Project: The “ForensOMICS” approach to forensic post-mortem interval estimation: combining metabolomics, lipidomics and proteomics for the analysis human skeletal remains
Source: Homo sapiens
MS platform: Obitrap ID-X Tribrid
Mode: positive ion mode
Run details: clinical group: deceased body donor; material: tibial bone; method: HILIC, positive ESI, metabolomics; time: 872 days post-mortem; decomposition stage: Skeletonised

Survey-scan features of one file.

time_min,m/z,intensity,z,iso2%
3.29,219.1739,3.7e4,-,-
3.29,229.1905,3.7e4,-,-
3.29,139.9875,3.7e4,-,-
3.31,436.1800,3.5e4,-,-
3.32,331.0015,4.4e4,-,-
3.32,169.0756,4.1e4,-,-
3.33,236.1640,4.1e4,-,-
3.34,225.1593,1.4e5,-,-
3.34,211.1437,1.4e5,-,-
3.34,319.2009,6.0e4,-,-
3.34,271.2011,4.5e4,-,-
3.34,637.1133,3.7e4,-,-
3.34,495.3160,3.7e4,-,-
3.34,166.0858,6.8e4,-,-
3.34,321.1529,4.0e4,-,-
3.34,103.0863,4.0e4,-,-
3.34,543.3391,3.8e4,-,-
3.34,362.2536,3.8e4,-,-
3.34,395.2903,3.5e4,-,-
3.35,216.1953,2.1e5,1,-
3.35,857.5973,1.3e5,2,-
3.35,253.1276,1.3e5,-,-
3.35,295.2010,6.1e4,-,-
3.35,333.2629,4.1e4,-,-
3.35,380.3369,3.5e4,-,-
3.35,363.2638,3.5e4,-,-
3.36,158.0808,4.1e5,-,-
3.36,275.1095,3.9e5,-,-
3.36,276.1072,3.5e5,1,-
3.36,298.0891,2.8e5,1,-
3.36,836.5876,1.1e5,-,-
3.36,666.4685,1.0e5,-,-
3.36,298.1853,1.0e5,-,-
3.36,240.2317,9.1e4,-,-
3.36,800.5591,8.5e4,-,-
3.36,901.6229,8.0e4,-,-
3.36,964.7129,7.8e4,-,-
3.36,844.0835,7.6e4,2,-
3.36,234.1483,7.5e4,-,-
3.36,198.0732,6.2e4,-,-
3.36,321.1651,6.0e4,-,-
3.36,651.1198,5.9e4,-,-
3.36,685.5644,5.8e4,-,-
3.36,116.0703,5.7e4,-,-
3.36,609.3852,5.6e4,-,-
3.36,305.1566,5.4e4,-,-
3.36,365.2774,5.3e4,-,-
3.36,246.2058,5.2e4,-,-
3.36,186.0756,4.9e4,-,-
3.36,145.1332,4.8e4,-,-
3.36,804.4874,4.3e4,-,-
3.36,307.2009,4.3e4,-,-
3.36,745.5856,4.2e4,-,-
3.36,708.5108,4.1e4,-,-
3.36,580.9300,4.1e4,-,-
3.36,469.2926,3.9e4,-,-
3.36,393.2097,3.7e4,-,-
3.36,578.7457,3.5e4,-,-
3.37,554.0583,6.8e4,-,-
3.37,185.0916,4.2e4,-,-
3.38,709.9457,6.6e4,-,-
3.38,612.4250,5.5e4,-,-
3.38,614.4826,4.9e4,-,-
3.38,483.4078,3.5e4,-,-
3.39,142.1223,2.0e5,-,-
3.39,231.0834,2.0e5,-,-
3.39,256.1901,1.3e5,-,-
3.39,721.5055,1.0e5,1,-
3.39,182.0807,1.0e5,-,-
3.39,258.2058,1.0e5,-,-
3.39,843.5817,7.9e4,-,-
3.39,946.1510,4.9e4,-,-
3.39,512.4148,4.6e4,-,-
3.39,200.1277,4.2e4,-,-
3.39,209.1014,4.0e4,-,-
3.39,254.1594,3.7e4,-,-
3.40,593.0872,7.2e4,-,-
3.41,138.0546,5.5e4,-,-
3.43,153.1382,4.3e5,1,-
3.43,145.0968,3.6e5,-,-
3.43,283.2009,1.4e5,-,-
3.43,102.1274,1.2e5,-,-
3.43,136.1117,1.2e5,-,-
3.43,311.2210,1.1e5,-,-
3.43,146.0808,1.1e5,-,-
3.43,332.2424,1.0e5,-,-
3.43,664.4560,3.9e4,-,-
3.43,259.0683,3.9e4,-,-
3.43,123.0549,3.6e4,-,-
3.44,569.0677,4.3e4,-,-
3.45,666.4672,4.3e4,-,-
3.46,118.1221,2.9e5,1,-
3.46,174.0545,1.3e5,-,-
3.46,231.1697,5.3e4,-,-
3.46,624.9562,3.7e4,-,-
3.46,564.0707,3.6e4,-,-
3.46,328.1498,3.5e4,-,-
3.46,668.9825,3.4e4,-,-
3.47,453.3431,1.3e5,-,-
3.47,139.0524,9.8e4,-,-
3.47,253.1904,9.7e4,-,-
3.47,227.1748,9.4e4,-,-
3.47,272.1598,8.4e4,-,-
3.47,294.1418,5.4e4,-,-
3.47,146.1535,4.6e4,-,-
3.47,550.9194,4.4e4,-,-
3.47,179.0633,3.6e4,-,-
3.49,210.0844,1.2e5,-,-
3.49,501.3821,4.3e4,-,-
3.49,156.1127,4.1e4,-,-
3.50,121.0392,4.2e5,1,-
3.50,169.0579,1.2e5,-,-
3.50,140.0468,8.2e4,-,-
3.50,102.0546,7.0e4,-,-
3.50,454.3465,3.7e4,-,-
3.51,265.1175,4.3e4,-,-
3.51,213.1229,3.8e4,-,-
3.52,302.1340,6.2e4,-,-
3.52,680.8045,3.7e4,-,-
3.53,283.2121,2.7e5,1,-
3.53,173.4606,2.0e5,-,-
3.53,139.0435,7.9e4,-,-
3.53,324.1159,5.6e4,-,-
3.53,282.1441,4.7e4,-,-
3.53,180.1378,4.5e4,-,-
3.53,114.0546,4.2e4,-,-
3.53,140.0701,3.9e4,-,-
3.53,123.9640,3.7e4,-,-
3.54,214.1796,1.8e5,1,-
3.55,188.1640,1.1e5,-,-
3.55,338.1955,4.4e4,-,-
3.55,278.1127,3.6e4,-,-
3.57,295.1369,6.9e4,-,-
3.57,266.1743,3.8e4,-,-
3.58,114.1273,6.8e4,-,-
3.59,713.0075,4.9e4,-,-
3.59,171.0759,4.3e4,-,-
3.59,116.1066,3.4e4,-,-
3.60,256.1285,7.7e4,-,-
3.61,330.2631,2.9e5,-,-
3.61,173.4609,1.5e5,-,-
3.61,180.9900,1.2e5,-,-
3.61,187.0571,1.1e5,-,-
3.61,346.2769,8.6e4,-,-
3.61,206.1017,6.9e4,-,-
3.61,374.2899,6.7e4,-,-
3.61,383.2653,6.5e4,-,-
3.61,237.0839,5.7e4,-,-
3.61,338.9915,5.7e4,-,-
3.61,247.1434,5.1e4,-,-
3.61,924.6395,4.8e4,-,-
3.61,137.0263,4.4e4,-,-
3.61,633.8121,4.2e4,-,-
3.61,479.6428,4.1e4,-,-
3.61,317.0093,4.0e4,-,-
3.61,172.1521,4.0e4,-,-
3.61,583.7432,3.9e4,-,-
3.61,440.3210,3.5e4,-,-
3.63,322.2005,7.4e4,-,-
3.63,457.3268,4.4e4,-,-
3.63,215.1748,1.2e5,-,-
3.63,246.1693,1.0e5,-,-
3.63,139.1226,1.0e5,-,-
3.63,122.0960,9.8e4,-,-
3.63,771.0493,7.7e4,-,-
3.63,902.6268,4.8e4,-,-
3.63,215.1021,4.5e4,-,-
3.63,562.3422,4.1e4,-,-
3.63,469.8618,3.6e4,-,-
3.64,224.1276,1.3e5,-,-
3.64,173.4583,1.0e5,-,-
3.64,750.5566,9.9e4,1,-
3.64,370.2800,6.9e4,-,-
3.64,414.3058,5.1e4,-,-
3.64,458.3315,5.1e4,-,-
3.64,326.2531,5.0e4,-,-
3.64,628.3813,4.8e4,-,-
3.64,229.1177,4.7e4,-,-
3.64,299.1709,3.7e4,-,-
3.65,606.3684,3.4e4,-,-
3.66,506.4196,4.0e4,-,-
3.67,297.2166,9.0e4,-,-
3.67,513.8171,5.7e4,-,-
3.67,186.0756,4.7e4,-,-
3.67,573.8489,4.2e4,-,-
3.68,188.1277,1.7e5,1,-
3.68,420.4044,4.1e4,-,-
3.68,332.2425,3.9e4,-,-
3.69,300.1548,5.5e4,-,-
3.69,226.0681,4.4e4,-,-
3.69,257.1855,3.3e4,-,-
3.70,716.4351,4.5e4,-,-
3.70,628.8813,3.5e4,-,-
3.71,230.1745,3.8e4,-,-
3.72,519.0415,3.4e4,-,-
3.73,206.1746,1.7e5,-,-
3.75,141.0655,7.4e4,-,-
3.75,197.1280,7.0e4,-,-
3.75,217.1541,6.9e4,-,-
3.75,672.4085,5.0e4,-,-
